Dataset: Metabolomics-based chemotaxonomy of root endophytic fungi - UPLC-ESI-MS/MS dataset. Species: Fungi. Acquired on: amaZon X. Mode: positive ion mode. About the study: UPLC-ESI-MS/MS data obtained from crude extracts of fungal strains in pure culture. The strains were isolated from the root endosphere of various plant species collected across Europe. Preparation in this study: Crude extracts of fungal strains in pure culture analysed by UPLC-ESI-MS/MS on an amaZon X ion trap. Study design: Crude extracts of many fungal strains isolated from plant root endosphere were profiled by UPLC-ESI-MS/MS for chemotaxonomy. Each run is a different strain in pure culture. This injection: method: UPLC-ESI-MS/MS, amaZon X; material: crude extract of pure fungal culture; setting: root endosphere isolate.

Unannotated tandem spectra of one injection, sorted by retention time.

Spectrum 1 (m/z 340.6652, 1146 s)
107.0150(59%) | 108.0846(18%) | 113.1114(4%) | 116.9896(15%) | 123.1104(36%) | 136.1145(13%) | 138.9909(28%) | 151.0521(19%) | 153.1469(43%) | 164.9283(37%) | 171.2046(5%) | 181.0217(37%) | 218.1416(6%) | 220.9833(9%) | 223.1463(23%) | 235.1465(35%) | 245.3029(18%) | 246.0222(37%) | 247.2684(27%) | 249.2712(17%) | 257.1472(16%) | 265.2398(9%) | 269.0844(39%) | 276.8296(4%) | 277.0497(60%) | 281.1109(4%) | 285.2092(29%) | 292.9865(5%) | 293.8245(17%) | 300.2673(6%) | 304.2375(100%) | 311.0641(69%) | 321.1806(77%) | 322.1672(40%) | 328.8359(15%) | 330.8224(3%)

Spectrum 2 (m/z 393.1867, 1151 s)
134.0831(12%) | 149.0390(25%) | 167.0823(8%) | 169.0837(14%) | 171.1777(13%) | 173.0844(6%) | 195.0630(21%) | 199.0945(13%) | 203.0220(11%) | 209.2093(7%) | 210.0529(9%) | 211.0955(17%) | 240.1467(15%) | 249.0217(8%) | 251.2246(15%) | 252.0843(21%) | 261.0304(23%) | 267.1448(37%) | 268.1028(100%) | 269.0883(71%) | 277.0530(23%) | 278.9242(16%) | 291.1780(10%) | 305.1155(9%) | 333.2037(14%) | 335.1958(18%) | 336.2720(8%) | 353.0848(9%) | 365.3029(8%) | 370.7405(14%) | 375.3447(13%) | 376.1468(7%) | 377.3269(8%) | 381.7097(9%) | 387.9906(9%) | 389.4280(9%)

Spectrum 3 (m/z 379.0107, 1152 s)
143.0404(16%) | 145.0073(17%) | 146.0403(33%) | 147.0437(27%) | 150.0232(23%) | 151.1785(21%) | 157.0070(48%) | 159.1400(20%) | 161.2090(15%) | 165.1785(41%) | 171.0966(57%) | 176.1471(17%) | 183.2094(17%) | 197.0219(17%) | 199.0864(26%) | 211.1102(16%) | 216.0846(23%) | 251.0171(19%) | 252.1463(18%) | 253.1216(62%) | 254.1746(27%) | 255.1154(25%) | 255.3108(16%) | 267.1683(38%) | 281.1703(21%) | 283.2230(31%) | 295.1671(100%) | 296.2131(34%) | 297.0534(19%) | 307.0219(25%) | 308.9360(25%) | 309.2095(38%) | 310.0803(17%) | 333.2992(28%) | 334.1100(39%) | 361.2752(19%)

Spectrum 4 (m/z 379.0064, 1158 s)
109.0837(16%) | 133.0218(15%) | 142.9632(21%) | 147.0404(15%) | 157.0818(55%) | 159.0450(31%) | 163.0034(36%) | 171.1033(38%) | 185.0624(48%) | 187.1152(14%) | 198.0237(29%) | 199.1181(17%) | 201.1152(14%) | 202.0840(23%) | 211.1958(17%) | 213.0122(21%) | 214.1468(23%) | 240.1780(26%) | 247.1467(21%) | 250.1888(31%) | 251.1781(29%) | 253.1446(100%) | 269.1317(21%) | 270.8656(23%) | 295.1523(20%) | 297.1732(25%) | 301.0843(17%) | 307.0668(21%) | 309.2403(73%) | 310.1564(17%) | 322.3032(21%) | 334.1964(30%) | 337.1479(14%) | 356.6782(19%) | 360.0804(29%) | 363.3535(20%)

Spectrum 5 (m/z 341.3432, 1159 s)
109.0977(24%) | 117.1464(54%) | 125.0527(33%) | 127.1471(21%) | 165.1784(23%) | 175.0798(9%) | 185.1155(24%) | 189.2073(13%) | 215.1153(22%) | 215.8012(14%) | 224.0830(13%) | 229.1154(37%) | 236.1042(3%) | 237.9285(46%) | 238.9971(38%) | 247.2402(28%) | 248.2391(18%) | 249.2464(100%) | 266.9527(37%) | 276.8035(27%) | 281.3342(47%) | 284.8353(21%) | 299.7704(13%) | 309.0510(21%) | 315.7405(71%) | 322.1153(44%) | 330.3967(52%)
